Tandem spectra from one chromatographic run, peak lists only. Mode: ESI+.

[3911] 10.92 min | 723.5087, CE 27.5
{"mz_array": [59.0612, 60.0565, 60.0817, 61.0769, 90.9774, 97.0075, 440.2062, 451.3408, 471.0428, 495.2669, 496.2694, 551.3303, 552.3333, 608.3942], "intensity_array": [206, 384, 1000, 388, 111, 445, 104, 79, 66, 280, 260, 190, 375, 208]}

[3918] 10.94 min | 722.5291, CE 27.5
{"mz_array": [59.0613, 60.0565, 60.0817, 90.9773, 97.0077, 216.9237, 264.9286, 439.2048, 451.3435, 495.2668, 551.3301, 555.3264, 607.3928, 663.4539], "intensity_array": [294, 419, 1000, 65, 125, 54, 58, 54, 71, 495, 468, 69, 260, 110]}

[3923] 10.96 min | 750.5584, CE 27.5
{"mz_array": [88.0764, 88.1128, 216.9231, 226.9518], "intensity_array": [45, 1000, 53, 32]}

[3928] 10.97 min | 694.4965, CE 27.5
{"mz_array": [97.0067, 158.9645, 218.9203, 226.9519, 309.2795, 311.2945, 439.2047, 495.2672, 551.3301, 555.3239, 607.3924, 611.3865, 663.4524, 667.4472], "intensity_array": [82, 58, 157, 172, 71, 113, 149, 993, 1000, 110, 596, 65, 104, 97]}

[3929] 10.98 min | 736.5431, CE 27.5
{"mz_array": [74.0972, 97.0073], "intensity_array": [1000, 41]}

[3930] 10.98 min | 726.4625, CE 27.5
{"mz_array": [79.9379, 95.9776, 97.0076, 102.0759, 125.9027, 158.9652, 160.0802, 216.9236, 226.9507, 311.2174, 424.1100, 454.2254, 482.9657, 685.4367], "intensity_array": [45, 50, 257, 45, 51, 46, 50, 91, 65, 52, 56, 50, 52, 1000]}

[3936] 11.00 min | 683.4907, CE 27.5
{"mz_array": [90.9774, 97.0065, 179.7827, 216.9236, 225.1257, 226.9525, 346.7041, 442.2130, 497.2723, 498.2764, 553.3357, 554.3393, 576.9194, 610.4045], "intensity_array": [275, 567, 226, 341, 219, 382, 244, 236, 1000, 677, 678, 874, 222, 419]}

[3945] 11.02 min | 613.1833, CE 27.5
{"mz_array": [73.0476, 91.0580, 97.0072, 239.0956, 240.0956, 241.0923, 287.0079, 299.0623, 301.0602, 355.0701, 356.0703, 357.0687, 358.0689, 420.9937], "intensity_array": [341, 1000, 767, 510, 262, 273, 304, 366, 220, 382, 667, 471, 715, 278]}

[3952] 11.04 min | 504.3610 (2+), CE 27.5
{"mz_array": [89.0603, 96.9224, 97.0062, 164.9214, 232.8970, 232.9081, 242.9264, 300.8958, 347.1774, 368.8851, 403.2411, 459.3027, 463.2977, 593.9290], "intensity_array": [76, 175, 127, 89, 169, 1000, 67, 927, 356, 83, 111, 98, 93, 66]}

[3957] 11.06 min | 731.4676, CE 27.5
{"mz_array": [75.0452, 97.0061, 619.3426, 675.4058, 731.4684], "intensity_array": [40, 30, 269, 1000, 876]}

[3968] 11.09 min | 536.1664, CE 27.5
{"mz_array": [91.0580, 97.0078, 128.9542, 149.0454, 167.0558, 209.1033, 216.9228, 239.0957, 281.0517, 299.0625, 341.1093, 344.9772, 359.0293, 415.0376], "intensity_array": [99, 142, 120, 123, 306, 169, 111, 141, 110, 1000, 200, 126, 124, 196]}

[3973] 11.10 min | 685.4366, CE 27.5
{"mz_array": [97.0071, 685.4371], "intensity_array": [10, 1000]}

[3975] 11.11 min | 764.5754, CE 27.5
{"mz_array": [60.0817, 102.1283], "intensity_array": [46, 1000]}

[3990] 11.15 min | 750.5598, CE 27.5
{"mz_array": [88.0764, 88.0877, 88.1128, 97.0081, 216.9232, 226.9520], "intensity_array": [33, 38, 1000, 48, 144, 89]}

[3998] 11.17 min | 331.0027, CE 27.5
{"mz_array": [80.9486, 97.0078, 98.9848, 159.0421, 174.9926, 176.9897, 215.0834, 216.0873, 237.0471], "intensity_array": [65, 119, 1000, 265, 48, 97, 32, 38, 32]}

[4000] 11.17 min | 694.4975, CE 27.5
{"mz_array": [73.9459, 97.0066, 158.9645, 218.9196, 226.9519, 309.2790, 311.2939, 439.2039, 495.2670, 551.3300, 607.3917, 611.3869, 663.4536, 667.4489], "intensity_array": [57, 151, 118, 282, 493, 127, 81, 175, 1000, 938, 432, 110, 123, 141]}

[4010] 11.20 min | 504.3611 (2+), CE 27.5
{"mz_array": [89.0603, 96.9224, 97.0057, 97.0089, 164.9207, 232.8970, 232.9082, 242.9256, 300.8958, 347.1776, 403.2393, 407.2361, 463.2987, 967.5722], "intensity_array": [105, 230, 130, 94, 188, 165, 895, 120, 1000, 319, 211, 87, 74, 71]}

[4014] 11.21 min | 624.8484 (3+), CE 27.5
{"mz_array": [158.9644, 198.9571, 216.9232, 226.9519, 294.9393, 352.8984, 353.2692, 362.9267, 381.3003, 420.8872, 519.4422, 1616.4832], "intensity_array": [197, 54, 771, 1000, 49, 224, 141, 47, 106, 39, 68, 34]}

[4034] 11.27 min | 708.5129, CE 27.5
{"mz_array": [55.0295, 439.2044, 495.2670, 551.3298, 555.3243, 607.3922, 611.3869, 663.4549, 667.4496], "intensity_array": [54, 132, 1000, 887, 91, 473, 103, 109, 71]}

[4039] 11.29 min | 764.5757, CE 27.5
{"mz_array": [60.0817, 101.1079, 102.1283], "intensity_array": [54, 34, 1000]}

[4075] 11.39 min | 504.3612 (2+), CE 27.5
{"mz_array": [96.9225, 97.0057, 97.0089, 106.9512, 107.0496, 164.9210, 232.8973, 232.9086, 242.9260, 300.8959, 347.1775, 403.2404, 407.2357, 463.2977], "intensity_array": [145, 112, 110, 77, 72, 130, 289, 1000, 83, 795, 330, 165, 103, 92]}

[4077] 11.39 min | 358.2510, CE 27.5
{"mz_array": [91.0549, 96.9223, 97.0065, 149.0238, 159.0213, 164.9209, 204.9130, 209.0815, 215.0834, 220.8908, 222.8797, 232.9083, 275.1410, 317.9628], "intensity_array": [923, 182, 287, 349, 155, 979, 140, 145, 903, 136, 1000, 356, 267, 136]}

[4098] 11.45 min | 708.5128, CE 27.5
{"mz_array": [55.0295, 439.2042, 495.2670, 551.3298, 555.3246, 607.3922, 611.3871, 663.4543, 667.4499], "intensity_array": [55, 123, 1000, 918, 79, 483, 106, 102, 70]}

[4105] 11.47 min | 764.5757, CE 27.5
{"mz_array": [60.0817, 102.1283], "intensity_array": [36, 1000]}

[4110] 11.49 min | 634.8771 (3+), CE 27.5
{"mz_array": [158.9645, 226.9520, 259.1335, 294.9398, 315.1964, 362.9270], "intensity_array": [169, 1000, 105, 37, 95, 102]}

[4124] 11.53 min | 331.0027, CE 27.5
{"mz_array": [80.9487, 97.0080, 98.9848, 116.9954, 159.0420, 174.9927, 176.9897, 215.0840], "intensity_array": [70, 69, 1000, 34, 246, 63, 110, 39]}

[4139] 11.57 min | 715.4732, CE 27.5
{"mz_array": [57.0708, 97.0062, 97.0095, 351.2325, 459.3084, 463.2269, 491.2224, 545.2698, 547.2864, 601.3341, 603.3487, 657.3944, 659.4106, 715.4717], "intensity_array": [233, 102, 60, 44, 46, 74, 146, 84, 331, 137, 650, 231, 1000, 1000]}

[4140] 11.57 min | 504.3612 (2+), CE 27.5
{"mz_array": [96.9223, 97.0068, 106.9511, 133.0865, 164.9211, 232.8968, 232.9084, 242.9258, 291.1153, 300.8959, 347.1777, 368.8847, 403.2403, 749.9011], "intensity_array": [251, 241, 117, 82, 205, 266, 1000, 85, 100, 922, 423, 96, 347, 79]}

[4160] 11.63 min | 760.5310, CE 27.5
{"mz_array": [57.0707, 90.9772, 97.0070, 158.9645, 184.0740, 216.9231, 226.9519, 352.8988, 547.2835, 601.3322, 603.3480, 657.3935, 659.4102, 715.4728], "intensity_array": [94, 124, 116, 147, 295, 550, 1000, 188, 152, 81, 379, 125, 648, 848]}

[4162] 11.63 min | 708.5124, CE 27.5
{"mz_array": [55.0295, 300.8960, 439.2042, 495.2672, 551.3299, 555.3246, 607.3923, 611.3873, 663.4547, 667.4504], "intensity_array": [56, 32, 155, 1000, 952, 104, 519, 106, 106, 82]}

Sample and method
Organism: Homo sapiens
Acquired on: Thermo Q Exactive Orbitrap
Treatment: adipogenic differentiation cocktail
Method: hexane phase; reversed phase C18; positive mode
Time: day 6
Extract: hexane phase
Material: Adipocyte spheroids
Strain: TERT-hWA
Project: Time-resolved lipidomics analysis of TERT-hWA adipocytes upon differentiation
